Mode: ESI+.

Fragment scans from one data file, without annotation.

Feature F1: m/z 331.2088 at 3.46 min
tall (> 33 %): 331.207

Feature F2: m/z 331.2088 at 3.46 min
tall (> 33 %): 331.208

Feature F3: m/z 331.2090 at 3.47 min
tall (> 33 %): 331.209

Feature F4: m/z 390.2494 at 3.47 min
tall (> 33 %): 376.148, 390.249 | short (≤ 8 %): 175.148

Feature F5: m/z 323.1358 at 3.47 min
tall (> 33 %): 323.175 | short (≤ 8 %): 323.136, 323.207, 323.215

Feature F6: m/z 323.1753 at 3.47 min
tall (> 33 %): 323.175 | short (≤ 8 %): 323.136, 323.207, 323.215

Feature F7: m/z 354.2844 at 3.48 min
tall (> 33 %): 176.008, 240.987, 256.959, 301.957, 302.065, 319.001, 341.072, 349.070 | medium (8–33 %): 177.006, 191.977, 204.000, 219.010, 219.972, 223.943, 247.004, 273.962, 282.013, 310.063

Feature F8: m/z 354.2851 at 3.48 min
tall (> 33 %): 59.050

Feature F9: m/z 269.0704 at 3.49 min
tall (> 33 %): 269.071 | medium (8–33 %): 236.129, 250.576

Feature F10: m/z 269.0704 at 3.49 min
tall (> 33 %): 79.022 | medium (8–33 %): 92.026, 116.006, 146.007

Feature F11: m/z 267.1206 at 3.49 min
tall (> 33 %): 267.121

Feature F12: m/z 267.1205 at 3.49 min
tall (> 33 %): 64.015, 144.947, 206.948, 267.121

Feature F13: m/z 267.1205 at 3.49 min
tall (> 33 %): 92.029, 144.947, 267.120

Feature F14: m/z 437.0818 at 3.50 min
tall (> 33 %): 437.082 | medium (8–33 %): 406.061 | short (≤ 8 %): 406.563, 429.094

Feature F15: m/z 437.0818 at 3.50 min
tall (> 33 %): 147.044, 303.049, 398.075 | medium (8–33 %): 92.027, 257.033, 304.052, 377.018, 407.081 | short (≤ 8 %): 83.049, 84.960, 119.049, 148.047, 239.023, 253.038, 281.032, 395.029, 425.075

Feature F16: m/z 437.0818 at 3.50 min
tall (> 33 %): 147.044, 303.049, 398.075 | medium (8–33 %): 119.049, 239.023, 257.033, 304.052, 377.018, 395.028, 407.082 | short (≤ 8 %): 84.960, 148.047, 237.029

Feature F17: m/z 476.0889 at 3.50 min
tall (> 33 %): 147.044, 303.049, 398.075 | medium (8–33 %): 239.022, 304.053, 377.017, 407.080 | short (≤ 8 %): 83.049, 84.960, 119.048, 148.047, 185.012, 219.018, 237.028, 257.033, 281.033, 395.029, 437.081

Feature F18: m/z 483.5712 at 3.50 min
tall (> 33 %): 445.068, 476.089, 483.571 | medium (8–33 %): 406.061, 446.069, 477.090 | short (≤ 8 %): 309.096, 419.090, 429.094, 444.069, 478.089

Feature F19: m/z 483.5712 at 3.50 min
tall (> 33 %): 147.044 | medium (8–33 %): 79.021, 119.049, 391.981, 415.980 | short (≤ 8 %): 91.054, 148.047, 374.979, 392.991, 427.980

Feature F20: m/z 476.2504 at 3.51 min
tall (> 33 %): 288.139, 297.170, 327.103, 366.111, 476.251 | medium (8–33 %): 279.160, 289.143, 298.174, 328.103, 342.229, 345.228, 466.190 | short (≤ 8 %): 268.062, 280.163, 343.231, 367.111

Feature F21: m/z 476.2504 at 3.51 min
tall (> 33 %): 201.128, 233.154, 261.148, 297.170 | medium (8–33 %): 159.118, 173.133, 177.129, 219.139, 229.121, 247.134, 279.160

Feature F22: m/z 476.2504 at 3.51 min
tall (> 33 %): 297.169 | medium (8–33 %): 92.026, 159.117, 201.127, 233.154, 261.148, 279.159

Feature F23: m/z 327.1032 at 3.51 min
tall (> 33 %): 288.139, 327.103 | medium (8–33 %): 268.062, 289.143 | short (≤ 8 %): 290.116

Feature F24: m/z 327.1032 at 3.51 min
tall (> 33 %): 79.022, 98.985, 288.097 | medium (8–33 %): 249.090

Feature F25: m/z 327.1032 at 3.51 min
tall (> 33 %): 79.022, 98.984, 288.096

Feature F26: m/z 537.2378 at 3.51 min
tall (> 33 %): 79.022, 297.171 | medium (8–33 %): 159.117, 173.133, 201.128, 219.138, 229.123, 233.154, 247.134, 261.148, 279.160 | short (≤ 8 %): 92.027, 203.144, 205.123, 251.165

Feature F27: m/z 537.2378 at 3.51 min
tall (> 33 %): 79.022, 92.026, 279.160, 297.170 | medium (8–33 %): 201.128, 261.149

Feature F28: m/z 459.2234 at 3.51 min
tall (> 33 %): 327.103, 459.223 | medium (8–33 %): 263.128, 288.096, 288.139, 289.143, 328.103, 338.197, 363.066 | short (≤ 8 %): 268.062, 290.116

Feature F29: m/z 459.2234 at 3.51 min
tall (> 33 %): 92.028, 297.170

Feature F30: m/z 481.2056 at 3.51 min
tall (> 33 %): 459.223, 481.206 | medium (8–33 %): 288.096, 460.227 | short (≤ 8 %): 461.230

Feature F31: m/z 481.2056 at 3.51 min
tall (> 33 %): 481.205 | medium (8–33 %): 92.030

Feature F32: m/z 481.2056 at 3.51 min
tall (> 33 %): 481.204

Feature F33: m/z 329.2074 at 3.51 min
tall (> 33 %): 79.022, 98.985, 215.107, 259.097, 273.186

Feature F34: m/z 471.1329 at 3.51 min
tall (> 33 %): 306.132, 471.133 | medium (8–33 %): 307.136, 314.176

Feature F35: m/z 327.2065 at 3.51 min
tall (> 33 %): 327.207

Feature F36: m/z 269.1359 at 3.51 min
tall (> 33 %): 269.136

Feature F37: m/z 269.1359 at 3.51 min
tall (> 33 %): 269.135 | medium (8–33 %): 146.946

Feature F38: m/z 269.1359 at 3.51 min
tall (> 33 %): 269.136 | medium (8–33 %): 92.027

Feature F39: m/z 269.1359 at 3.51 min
tall (> 33 %): 269.137 | medium (8–33 %): 79.022

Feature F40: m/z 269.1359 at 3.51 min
tall (> 33 %): 269.136

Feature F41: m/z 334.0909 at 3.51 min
tall (> 33 %): 325.092, 334.091 | medium (8–33 %): 315.196, 326.096 | short (≤ 8 %): 237.185, 314.197, 316.200, 321.098

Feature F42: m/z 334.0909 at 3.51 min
tall (> 33 %): 163.039, 295.084 | medium (8–33 %): 79.022, 223.065 | short (≤ 8 %): 133.959, 135.044, 145.029, 164.043, 177.950, 195.960, 232.928, 241.075, 247.065, 255.964, 265.076, 283.086, 304.088

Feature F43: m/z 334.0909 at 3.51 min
tall (> 33 %): 163.039, 295.084 | medium (8–33 %): 79.022, 92.025, 92.031, 133.960, 145.029, 164.043, 177.949, 195.960, 223.065, 255.964, 265.075 | short (≤ 8 %): 135.044, 241.077, 283.085

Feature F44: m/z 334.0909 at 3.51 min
tall (> 33 %): 163.039, 295.084 | medium (8–33 %): 79.022, 92.027, 133.959, 145.029, 164.043, 177.949, 195.960, 223.064, 255.964

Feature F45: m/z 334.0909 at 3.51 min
tall (> 33 %): 92.028, 133.959, 163.038, 195.959, 250.939, 255.963, 295.083 | medium (8–33 %): 177.949

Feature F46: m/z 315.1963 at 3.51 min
tall (> 33 %): 315.196 | medium (8–33 %): 270.207

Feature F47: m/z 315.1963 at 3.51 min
tall (> 33 %): 163.040, 215.108, 315.196

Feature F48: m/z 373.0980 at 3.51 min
tall (> 33 %): 163.039, 295.084 | medium (8–33 %): 79.022, 223.065, 367.107 | short (≤ 8 %): 92.029, 145.029, 164.043, 265.075, 334.091, 368.111

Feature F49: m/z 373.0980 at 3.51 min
tall (> 33 %): 163.039, 295.084 | medium (8–33 %): 79.022, 92.028, 164.043, 223.064, 367.107 | short (≤ 8 %): 135.045, 145.029, 265.076, 334.092

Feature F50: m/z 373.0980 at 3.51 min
tall (> 33 %): 163.039, 295.084 | medium (8–33 %): 79.022, 92.031

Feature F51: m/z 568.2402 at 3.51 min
tall (> 33 %): 163.039 | medium (8–33 %): 92.028, 325.089

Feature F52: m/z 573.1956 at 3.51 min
tall (> 33 %): 573.195 | medium (8–33 %): 92.029

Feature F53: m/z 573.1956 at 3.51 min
tall (> 33 %): 573.196

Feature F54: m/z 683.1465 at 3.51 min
tall (> 33 %): 551.214, 568.240 | medium (8–33 %): 325.092, 334.091, 373.098, 552.217, 569.245, 573.196 | short (≤ 8 %): 306.132, 326.096, 335.093, 374.098, 553.220, 570.189, 574.199, 605.133, 667.174, 683.146

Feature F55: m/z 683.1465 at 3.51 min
tall (> 33 %): 281.047, 299.059, 605.134

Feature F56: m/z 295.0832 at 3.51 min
tall (> 33 %): 269.137, 295.083 | medium (8–33 %): 270.142

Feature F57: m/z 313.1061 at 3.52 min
tall (> 33 %): 313.106

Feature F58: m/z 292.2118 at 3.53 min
tall (> 33 %): 79.022, 101.003

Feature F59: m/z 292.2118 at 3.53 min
tall (> 33 %): 92.028, 101.003

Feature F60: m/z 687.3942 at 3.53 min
tall (> 33 %): 687.395

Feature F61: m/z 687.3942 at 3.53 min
tall (> 33 %): 357.276

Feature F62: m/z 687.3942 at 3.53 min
tall (> 33 %): 339.268

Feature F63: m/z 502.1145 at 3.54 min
tall (> 33 %): 502.114

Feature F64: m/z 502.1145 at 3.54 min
tall (> 33 %): 85.029, 147.044, 361.023, 463.107 | medium (8–33 %): 71.050, 119.049, 472.111

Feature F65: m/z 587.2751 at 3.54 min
tall (> 33 %): 299.212 | medium (8–33 %): 300.215, 587.275 | short (≤ 8 %): 301.218

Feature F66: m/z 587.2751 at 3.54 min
tall (> 33 %): 587.274

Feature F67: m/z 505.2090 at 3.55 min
tall (> 33 %): 272.082, 444.222, 449.177 | medium (8–33 %): 280.068, 311.089, 427.199, 445.225, 450.181, 505.209 | short (≤ 8 %): 233.074, 241.061, 254.089, 273.082, 319.074, 446.169, 446.228, 451.184, 465.152

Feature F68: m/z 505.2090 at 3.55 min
tall (> 33 %): 247.132 | medium (8–33 %): 79.022, 145.065, 147.080, 159.080, 163.075, 191.070, 201.127, 211.111, 229.122, 265.142 | short (≤ 8 %): 173.060

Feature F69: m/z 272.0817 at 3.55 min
tall (> 33 %): 247.132, 272.082 | medium (8–33 %): 248.136 | short (≤ 8 %): 177.163, 191.070, 195.065, 195.174, 229.122, 233.074, 241.061, 254.089

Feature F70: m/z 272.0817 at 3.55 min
tall (> 33 %): 233.075, 242.080 | medium (8–33 %): 98.975, 158.996 | short (≤ 8 %): 92.026, 97.028, 116.986, 170.059, 172.038, 177.006, 193.953, 201.127, 205.044, 211.963, 214.049, 221.057, 229.122, 254.090

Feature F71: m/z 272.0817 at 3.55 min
tall (> 33 %): 233.075, 242.080 | medium (8–33 %): 98.975, 158.996, 177.007 | short (≤ 8 %): 56.965, 95.086, 97.028, 107.049, 116.986, 145.065, 149.963, 193.953, 201.127, 211.964, 229.121, 242.105, 254.090

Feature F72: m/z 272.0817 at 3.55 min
tall (> 33 %): 233.075, 242.080 | medium (8–33 %): 98.976, 149.963, 158.996, 177.006, 193.953, 211.964 | short (≤ 8 %): 92.030, 101.003, 116.986

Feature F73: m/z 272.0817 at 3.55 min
tall (> 33 %): 101.003, 149.964, 170.956, 193.954, 211.964, 233.075, 242.082

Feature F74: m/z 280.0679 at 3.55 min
tall (> 33 %): 247.132, 272.082 | medium (8–33 %): 248.136, 280.068 | short (≤ 8 %): 177.163, 191.070, 195.065, 229.122, 233.074, 241.061, 254.089, 273.082
